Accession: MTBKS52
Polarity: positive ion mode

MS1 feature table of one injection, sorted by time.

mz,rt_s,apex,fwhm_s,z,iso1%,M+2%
129.953,1077,2.4e1,3,-,-,-
131.974,1077,2.2e1,8,-,-,-
111.517,1077,1.7e1,6,-,-,-
540.691,1077,1.2e1,6,-,-,-
102.511,1077,1.2e1,5,-,-,-
127.454,1077,1.9e1,12,-,-,-
206.434,1077,1.8e1,4,-,-,-
144.985,1078,5.1e1,8,-,-,-
133.972,1078,3.0e1,10,-,-,-
125.470,1078,2.5e1,11,-,-,-
103.957,1078,1.8e1,7,-,-,-
580.711,1078,1.8e1,5,-,-,-
583.693,1078,1.5e1,5,-,-,-
506.733,1078,1.1e1,9,-,-,-
156.972,1078,4.5e1,8,-,-,-
117.935,1078,3.1e1,10,-,-,-
249.388,1078,2.7e1,5,-,-,-
195.920,1078,2.1e1,4,-,-,-
654.624,1078,2.0e1,3,-,-,-
538.707,1078,1.5e1,3,-,-,-
136.458,1078,1.4e1,3,-,-,-
471.765,1078,1.1e1,4,-,-,-
236.948,1079,3.8e1,9,-,-,-
223.909,1079,3.0e1,5,-,-,-
503.764,1079,2.4e1,4,-,-,-
210.922,1079,5.9e1,8,-,-,-
185.961,1079,5.8e1,10,-,-,-
386.831,1079,5.3e1,4,-,-,-
574.675,1079,2.0e1,4,-,-,-
332.879,1079,1.6e1,3,-,-,-
527.699,1080,1.2e1,4,-,-,-
299.918,1080,1.4e1,5,-,-,-
655.650,1080,1.3e1,4,-,-,-
410.775,1081,4.4e1,17,-,-,-
140.955,1081,2.8e1,7,-,-,-
578.652,1081,2.2e1,4,-,-,-
183.987,1081,2.1e1,4,-,-,-
426.855,1081,1.9e1,4,-,-,-
129.950,1081,1.9e1,4,-,-,-
323.883,1081,1.2e1,6,-,-,-
136.461,1081,2.0e1,7,-,-,-
134.474,1081,2.0e1,8,-,-,-
543.701,1081,1.1e1,3,-,-,-
115.968,1082,4.0e1,3,-,-,-
421.777,1082,2.0e1,5,-,-,-
194.918,1082,1.6e1,6,-,-,-
475.755,1082,1.5e1,4,-,-,-
173.951,1082,1.4e1,5,-,-,-
414.747,1082,6.4e1,9,-,-,-
287.892,1082,4.7e1,4,-,-,-
148.967,1082,1.3e1,7,-,-,-
305.866,1083,4.9e1,3,-,-,-
144.935,1083,2.1e1,18,-,-,-
225.894,1083,2.1e1,3,-,-,-
151.953,1083,1.2e1,5,-,-,-
386.835,1083,4.2e1,4,-,-,-
143.963,1083,4.1e1,5,-,-,-
151.950,1083,1.5e1,7,-,-,-
165.446,1084,6.0e1,15,-,-,-
112.014,1084,4.3e1,3,-,-,-
439.773,1084,1.6e1,7,-,-,-
148.469,1084,1.5e1,3,-,-,-
604.653,1084,1.4e1,3,-,-,-
415.757,1084,3.1e1,13,-,-,-
169.977,1084,2.4e1,6,-,-,-
174.452,1084,1.6e1,9,-,-,-
122.965,1084,1.0e1,3,-,-,-
310.850,1085,5.7e1,17,-,-,-
490.726,1085,2.0e1,3,-,-,-
241.387,1085,1.5e1,5,-,-,-
166.450,1085,1.4e1,3,-,-,-
287.889,1085,7.2e1,12,-,-,-
127.964,1085,1.2e1,8,-,-,-
146.979,1086,2.0e1,5,-,-,-
115.968,1087,4.3e1,10,-,-,-
259.885,1087,3.7e1,6,-,-,-
184.978,1087,3.3e1,7,-,-,-
288.886,1087,1.2e1,8,-,-,-
224.405,1087,1.1e1,4,-,-,-
263.869,1087,3.9e1,9,-,-,-
363.790,1087,2.9e1,4,-,-,-
194.917,1087,1.1e1,4,-,-,-
210.929,1088,3.1e1,5,-,-,-
453.775,1088,1.9e1,4,-,-,-
241.889,1088,2.5e1,6,-,-,-
334.877,1089,5.7e1,5,-,-,-
408.788,1089,2.9e1,6,-,-,-
230.895,1089,1.2e1,4,-,-,-
398.755,1089,1.2e1,5,-,-,-
112.018,1089,2.0e1,5,-,-,-
451.792,1089,1.3e1,5,-,-,-
108.963,1089,1.3e1,4,-,-,-
275.884,1090,2.5e1,4,-,-,-
244.872,1090,2.5e1,7,-,-,-
385.832,1090,2.3e1,5,-,-,-
236.946,1090,2.1e1,13,-,-,-
166.446,1090,1.4e1,5,-,-,-
304.888,1091,2.4e1,6,-,-,-
134.472,1091,1.2e1,2,-,-,-
515.693,1092,1.2e1,3,-,-,-
